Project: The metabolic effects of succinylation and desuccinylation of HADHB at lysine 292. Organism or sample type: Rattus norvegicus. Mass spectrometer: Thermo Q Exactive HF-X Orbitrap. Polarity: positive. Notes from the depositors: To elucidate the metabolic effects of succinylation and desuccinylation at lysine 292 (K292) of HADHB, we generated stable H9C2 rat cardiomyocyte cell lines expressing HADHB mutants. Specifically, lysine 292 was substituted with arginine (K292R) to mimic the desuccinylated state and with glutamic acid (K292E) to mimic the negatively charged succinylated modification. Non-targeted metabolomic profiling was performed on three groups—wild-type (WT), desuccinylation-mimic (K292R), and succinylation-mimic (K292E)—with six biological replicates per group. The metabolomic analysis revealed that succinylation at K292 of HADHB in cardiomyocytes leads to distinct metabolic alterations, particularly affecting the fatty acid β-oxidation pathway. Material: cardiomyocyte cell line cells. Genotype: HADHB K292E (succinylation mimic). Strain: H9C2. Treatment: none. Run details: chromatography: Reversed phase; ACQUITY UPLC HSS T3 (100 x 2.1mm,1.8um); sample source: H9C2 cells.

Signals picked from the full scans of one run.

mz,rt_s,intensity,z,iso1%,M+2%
305.2312,366,3.9e6,-,-,-
181.0141,366,1.5e6,-,-,-
151.0966,366,1.4e6,-,-,-
260.1685,366,1.1e6,-,-,-
447.1999,366,3.8e6,-,-,-
286.2745,366,3.4e6,-,-,-
344.2624,366,3.3e6,-,-,-
265.1793,366,1.6e6,-,-,-
115.0756,366,1.4e6,-,-,-
258.2062,366,1.1e6,-,-,-
106.0501,366,1.1e6,-,-,-
226.1797,366,1.0e6,-,-,-
371.2391,367,3.9e6,-,-,-
349.2570,367,2.8e6,-,-,-
95.0608,367,1.8e6,-,-,-
767.5737,367,1.8e6,-,-,-
268.2629,367,1.8e6,-,-,-
144.0657,367,1.5e6,-,-,-
213.1956,367,1.5e6,-,-,-
299.3049,367,1.4e6,-,-,-
229.1794,367,1.4e6,-,-,-
249.2062,367,1.3e6,-,-,-
130.1593,367,1.3e6,-,-,-
217.1216,368,4.7e6,-,-,-
454.2924,368,1.2e6,-,-,-
746.5582,369,6.9e6,-,-,-
410.3105,369,5.4e6,1,24,-
301.0831,369,1.9e6,-,-,-
242.2114,369,1.6e6,-,-,-
200.2369,369,1.3e6,-,-,-
108.0446,369,1.0e6,-,-,-
381.3121,369,9.1e5,-,-,-
427.1758,369,8.9e5,-,-,-
123.1169,369,4.5e6,-,-,-
192.1381,369,2.5e6,-,-,-
151.1118,369,2.4e6,-,-,-
169.1221,369,2.4e6,-,-,-
544.2518,369,1.9e6,-,-,-
558.4250,369,1.6e6,-,-,-
327.1935,369,1.3e6,-,-,-
454.3374,369,1.3e6,-,-,-
191.1061,369,9.6e5,-,-,-
274.1842,370,3.0e6,-,-,-
475.2384,370,2.4e6,-,-,-
267.1953,370,1.9e6,-,-,-
583.3250,370,1.4e6,-,-,-
224.1282,370,1.2e6,-,-,-
369.3516,371,4.0e6,-,-,-
453.1878,371,3.9e6,-,-,-
315.1433,371,2.6e6,-,-,-
302.2709,371,2.4e6,-,-,-
146.0962,371,1.7e6,-,-,-
466.2918,371,1.4e6,-,-,-
223.0963,371,1.2e6,-,-,-
440.3570,371,1.2e6,-,-,-
285.2046,371,9.4e5,-,-,-
151.0612,371,9.2e5,-,-,-
448.2314,372,1.0e7,1,28,-
402.2408,372,4.1e6,1,31,-
120.9663,372,1.5e6,-,-,-
151.0754,372,1.0e6,-,-,-
137.0961,372,1.0e6,-,-,-
235.1696,373,1.0e7,1,16,-
253.1794,373,8.2e6,-,-,-
270.2064,373,5.5e6,1,16,-
329.2297,373,3.6e6,-,-,-
275.1615,373,3.5e6,-,-,-
307.2470,373,3.4e6,-,-,-
339.2895,373,3.2e6,-,-,-
368.2998,373,3.2e6,-,-,-
351.2726,373,3.0e6,-,-,-
190.0497,373,2.4e6,-,-,-
373.2550,373,2.3e6,-,-,-
432.2401,373,2.2e6,-,-,-
460.2703,373,1.6e6,-,-,-
291.1590,373,1.6e6,-,-,-
775.6038,373,1.6e6,-,-,-
405.3676,373,1.3e6,-,-,-
601.3361,373,1.1e6,-,-,-
284.2949,373,1.0e6,-,-,-
370.2963,373,9.7e5,-,-,-
370.3544,373,9.6e5,-,-,-
150.0268,373,9.3e5,-,-,-
346.3323,374,5.2e6,1,23,-
286.3108,374,3.9e6,-,-,-
412.3257,374,2.6e6,-,-,-
745.5609,374,2.1e6,-,-,-
249.1115,374,1.6e6,-,-,-
396.3338,374,1.5e6,-,-,-
113.0599,374,1.2e6,-,-,-
548.2951,374,1.2e6,-,-,-
151.0963,374,9.9e5,-,-,-
219.1380,374,9.6e5,-,-,-
372.2431,375,2.4e6,-,-,-
120.0808,375,1.4e6,-,-,-
343.7866,375,1.3e6,-,-,-
335.2032,375,1.0e6,-,-,-
438.2981,375,1.0e6,-,-,-
498.2821,375,1.4e6,-,-,-
456.3524,375,9.3e5,-,-,-
258.2795,376,5.3e6,-,-,-
792.5841,376,3.7e6,-,-,-
327.2145,376,3.0e6,-,-,-
322.2578,376,2.9e6,-,-,-
305.2320,376,2.6e6,-,-,-
527.3202,376,1.9e6,-,-,-
770.5614,376,1.8e6,-,-,-
487.2970,376,1.3e6,-,-,-
311.1862,376,1.3e6,-,-,-
510.3540,376,8.9e5,-,-,-
231.1379,377,8.2e6,-,-,-
249.1489,377,4.3e6,-,-,-
251.0001,377,3.7e6,-,-,-
528.3742,377,1.1e6,-,-,-
140.0109,378,1.1e7,-,-,-
438.3479,378,2.4e6,-,-,-
295.2268,378,2.4e6,-,-,-
235.1329,378,2.0e6,-,-,-
242.2843,378,1.9e6,-,-,-
277.2165,378,1.4e6,-,-,-
268.9979,378,1.4e6,-,-,-
239.1056,378,1.3e6,-,-,-
367.2877,378,1.3e6,-,-,-
202.9690,378,1.0e6,-,-,-
331.0021,378,8.4e6,-,-,-
147.0806,378,4.4e6,-,-,-
484.3483,378,2.2e6,-,-,-
252.9971,378,1.9e6,-,-,-
255.1951,378,1.6e6,-,-,-
299.2575,378,1.6e6,-,-,-
362.3051,378,1.6e6,-,-,-
818.5983,378,1.1e6,-,-,-
332.9999,378,1.0e6,-,-,-
203.1796,378,1.0e6,-,-,-
174.9918,378,9.7e5,-,-,-
212.2010,379,2.3e6,-,-,-
242.2478,379,1.3e6,-,-,-
358.2528,379,1.1e6,-,-,-
371.2193,380,8.4e6,-,-,-
792.5956,380,5.2e6,-,-,-
394.3156,380,3.0e6,-,-,-
350.2891,380,2.2e6,-,-,-
193.1228,380,9.4e5,-,-,-
279.1224,381,3.3e6,-,-,-
453.1878,381,3.3e6,-,-,-
229.0861,381,2.3e6,-,-,-
770.5730,381,2.1e6,-,-,-
77.5396,381,2.0e6,-,-,-
527.3132,381,2.0e6,-,-,-
315.1421,381,1.8e6,-,-,-
372.2932,381,1.5e6,-,-,-
529.3142,381,1.4e6,-,-,-
448.2312,381,8.6e6,1,37,-
313.3213,381,3.6e6,-,-,-
219.1380,381,2.3e6,-,-,-
413.1944,381,2.0e6,-,-,-
352.1759,381,1.9e6,-,-,-
253.1434,381,1.3e6,-,-,-
178.1221,382,1.1e7,1,11,-
203.1067,382,1.0e7,-,-,-
251.1457,382,4.5e6,-,-,-
195.1379,382,3.8e6,-,-,-
426.2591,382,2.9e6,-,-,-
482.3629,382,2.1e6,-,-,-
146.0964,382,1.8e6,-,-,-
291.2524,382,1.5e6,-,-,-
213.1849,382,1.3e6,-,-,-
252.2687,382,1.2e6,-,-,-
105.0703,383,6.3e6,-,-,-
331.0930,383,6.1e6,1,27,-
117.0702,383,3.6e6,-,-,-
490.2900,383,2.5e6,-,-,-
134.0679,383,1.8e6,-,-,-
146.0187,383,1.6e6,-,-,-
723.5093,383,1.5e6,-,-,-
112.8959,383,1.4e6,-,-,-
117.0745,383,1.4e6,-,-,-
77.5422,383,1.3e6,-,-,-
295.2606,383,1.3e6,-,-,-
93.1408,383,1.1e6,-,-,-
453.1653,384,1.0e7,1,21,-
846.4440,384,1.0e7,1,62,-
107.0857,384,8.5e6,-,-,-
338.1959,384,5.2e6,-,-,-
103.8003,384,3.5e6,-,-,-
115.0544,384,3.4e6,-,-,-
420.3413,384,2.5e6,-,-,-
103.8046,384,2.3e6,-,-,-
161.0597,384,2.1e6,-,-,-
508.3733,384,2.1e6,-,-,-
176.1070,384,1.7e6,-,-,-
583.3251,384,1.4e6,-,-,-
538.4445,384,1.4e6,-,-,-
144.0806,384,1.4e6,-,-,-
129.0547,384,1.3e6,-,-,-
674.5137,384,1.1e6,-,-,-
492.3066,384,7.2e6,1,31,-
256.2265,384,7.1e6,-,-,-
118.0653,384,6.8e6,-,-,-
299.1492,384,6.4e6,-,-,-
721.5490,384,4.3e6,-,-,-
272.2944,384,3.7e6,-,-,-
397.2008,384,3.5e6,-,-,-
295.1167,384,2.3e6,-,-,-
359.2584,384,2.1e6,-,-,-
759.6342,384,1.9e6,-,-,-
527.3197,384,1.8e6,-,-,-
739.5440,384,1.7e6,-,-,-
214.2534,385,6.1e6,-,-,-
294.1011,385,1.9e6,-,-,-
103.0545,385,1.6e6,-,-,-
789.5388,385,1.4e6,-,-,-
167.1425,385,1.3e6,-,-,-
647.3160,386,7.2e6,1,38,-
151.0322,386,5.8e6,-,-,-
480.3063,386,3.2e6,-,-,-
282.1418,386,3.2e6,-,-,-
235.1059,386,3.0e6,-,-,-
132.0808,386,2.6e6,-,-,-
79.9901,386,1.6e6,-,-,-
692.5153,386,1.6e6,-,-,-
165.0755,386,1.5e6,-,-,-
104.0625,386,1.3e6,-,-,-
748.5155,387,8.4e6,-,-,-
768.5562,387,7.3e6,-,-,-
525.3749,387,7.1e6,-,-,-
526.3170,387,6.4e6,-,-,-
522.3569,387,3.7e6,-,-,-
676.5404,387,3.5e6,-,-,-
288.2529,387,2.7e6,-,-,-
338.3411,387,2.6e6,-,-,-
416.2439,387,2.3e6,-,-,-
221.1540,387,1.8e6,-,-,-
83.0861,387,1.7e6,-,-,-
372.2217,387,1.6e6,-,-,-
106.0654,387,1.6e6,-,-,-
311.2578,387,1.4e6,-,-,-
524.2998,387,1.0e7,-,-,-
186.1847,387,7.3e6,-,-,-
749.5286,387,5.2e6,-,-,-
125.0961,387,5.2e6,-,-,-
268.2272,387,4.7e6,-,-,-
291.2424,387,4.1e6,-,-,-
121.1013,387,3.8e6,-,-,-
208.2056,387,2.9e6,-,-,-
705.5296,387,2.8e6,-,-,-
149.1324,387,2.8e6,-,-,-
151.1478,387,2.6e6,-,-,-
382.2953,387,2.2e6,-,-,-
267.1582,387,2.0e6,-,-,-
84.6221,387,1.4e6,-,-,-
133.1013,387,1.4e6,-,-,-
97.0651,387,1.3e6,-,-,-
251.2007,387,1.3e6,-,-,-
776.5512,388,7.1e6,-,-,-
151.0967,388,4.8e6,-,-,-
518.3245,388,4.6e6,-,-,-
279.2315,388,3.5e6,-,-,-
424.3261,388,3.3e6,-,-,-
355.0702,388,3.1e6,-,-,-
183.1743,388,1.8e6,-,-,-
373.0792,388,1.6e6,-,-,-
371.2428,388,1.2e6,-,-,-
769.5523,389,3.5e6,-,-,-
343.2853,389,2.8e6,-,-,-
352.3062,389,2.5e6,-,-,-
198.1856,389,2.2e6,-,-,-
604.2036,389,1.6e6,-,-,-
526.3786,389,1.5e6,-,-,-
129.1276,389,1.5e6,-,-,-
203.1794,389,1.3e6,-,-,-
133.0859,389,1.3e6,-,-,-
215.2562,389,1.1e6,-,-,-
195.1230,390,6.3e6,-,-,-
726.5389,390,5.6e6,-,-,-
453.2807,390,2.6e6,-,-,-
239.1491,390,2.5e6,-,-,-
301.1782,390,2.4e6,-,-,-
236.1640,390,2.2e6,-,-,-
89.0601,390,1.7e6,-,-,-
814.6277,390,1.7e6,-,-,-
775.5337,390,1.6e6,-,-,-
785.6593,390,1.5e6,-,-,-
191.1061,390,7.9e6,-,-,-
215.1061,390,6.5e6,-,-,-
468.3447,390,4.8e6,1,36,-
219.1746,390,4.6e6,-,-,-
417.2822,390,3.4e6,-,-,-
284.2943,390,2.9e6,-,-,-
389.2293,390,2.6e6,-,-,-
358.3683,390,2.5e6,-,-,-
452.3122,390,2.0e6,-,-,-
454.3313,390,1.9e6,-,-,-
104.1115,390,1.6e6,-,-,-
101.0713,390,1.6e6,-,-,-
110.0603,390,1.5e6,-,-,-
221.1895,390,1.4e6,-,-,-
311.2213,390,1.4e6,-,-,-
96.9222,390,1.1e6,-,-,-
778.5726,391,5.4e6,-,-,-
345.2043,391,4.6e6,-,-,-
256.2637,391,3.9e6,-,-,-
341.3054,391,2.4e6,-,-,-
500.3783,391,2.4e6,-,-,-
395.3003,391,2.2e6,-,-,-
761.5031,391,1.7e6,-,-,-
255.0988,391,1.5e6,-,-,-
452.2775,392,8.0e6,-,-,-
456.3525,392,6.0e6,1,23,-
794.6003,392,4.5e6,-,-,-
203.0705,392,3.9e6,-,-,-
516.3031,392,3.1e6,-,-,-
525.3037,392,3.1e6,-,-,-
846.6546,392,2.8e6,-,-,-
754.5690,392,2.7e6,-,-,-
257.0991,392,2.1e6,-,-,-
790.6355,392,1.4e6,-,-,-
233.1446,393,6.5e6,-,-,-
227.2002,393,5.4e6,-,-,-
528.3088,393,4.1e6,-,-,-
678.5087,393,4.0e6,-,-,-
459.2709,393,3.8e6,-,-,-
774.5378,393,3.4e6,-,-,-
226.2158,393,2.9e6,-,-,-
327.3366,393,1.7e6,-,-,-
123.5781,393,1.6e6,-,-,-
328.3205,393,1.3e6,-,-,-
835.6035,393,3.6e6,-,-,-
722.5074,393,3.5e6,-,-,-
317.1892,393,2.5e6,-,-,-
691.5479,393,2.3e6,-,-,-
237.1116,393,2.2e6,-,-,-
798.5945,393,2.0e6,-,-,-
123.5828,393,1.3e6,-,-,-
161.0598,393,1.2e6,-,-,-
751.5418,394,1.0e7,-,-,-
725.5275,394,6.8e6,-,-,-
753.5588,394,6.7e6,-,-,-
370.2218,394,2.6e6,-,-,-
818.5983,394,2.3e6,-,-,-
293.2107,394,1.6e6,-,-,-
109.5218,394,1.4e6,-,-,-
196.6449,394,1.1e6,-,-,-
109.0650,394,9.7e5,-,-,-
385.2735,395,6.4e6,1,33,-
437.3208,395,3.6e6,-,-,-
728.5600,395,2.6e6,-,-,-
429.1889,395,2.4e6,-,-,-
354.2849,395,2.2e6,-,-,-
747.5645,395,1.0e7,-,-,-
689.5623,395,7.2e6,-,-,-
380.3169,395,6.4e6,-,-,-
343.2923,395,6.4e6,-,-,-
773.5883,395,5.6e6,-,-,-
386.3272,395,5.0e6,-,-,-
442.3361,395,3.6e6,-,-,-
398.3081,395,3.3e6,-,-,-
738.5411,395,2.8e6,-,-,-
335.2782,395,2.2e6,-,-,-
366.3730,395,2.1e6,-,-,-
765.5573,395,1.7e6,-,-,-
439.3192,395,1.3e6,-,-,-
78.2872,395,1.2e6,-,-,-
146.0188,395,1.1e6,-,-,-
572.3365,396,3.8e6,-,-,-
413.2862,396,2.4e6,-,-,-
269.1751,396,2.4e6,-,-,-
270.2790,396,2.0e6,-,-,-
663.4528,396,1.6e6,-,-,-
313.2362,396,1.5e6,-,-,-
847.6472,396,1.3e6,-,-,-
137.1324,396,1.1e6,-,-,-
717.5929,397,9.5e6,-,-,-
748.5943,397,7.8e6,1,42,-
729.5893,397,5.0e6,-,-,-
237.1843,397,3.9e6,-,-,-
81.3930,397,3.2e6,-,-,-
790.5635,397,2.8e6,-,-,-
727.5477,397,2.1e6,-,-,-
700.5270,397,2.0e6,-,-,-
78.2849,397,1.9e6,-,-,-
190.1505,397,1.7e6,-,-,-
740.5598,397,1.6e6,-,-,-
190.3925,397,1.3e6,-,-,-
704.5248,398,8.3e6,1,44,-
716.5667,398,7.4e6,-,-,-
374.3630,398,6.3e6,1,25,-
690.5568,398,5.5e6,-,-,-
834.6731,398,4.6e6,-,-,-
796.5844,398,4.0e6,-,-,-
733.6211,398,3.8e6,-,-,-
781.5614,398,3.7e6,-,-,-
777.5653,398,3.7e6,-,-,-
194.1542,398,3.1e6,-,-,-
742.5759,398,2.6e6,-,-,-
424.3427,398,2.5e6,-,-,-
201.1636,398,2.3e6,-,-,-
484.2833,398,2.1e6,-,-,-
78.1760,398,2.0e6,-,-,-
125.5705,398,1.6e6,-,-,-
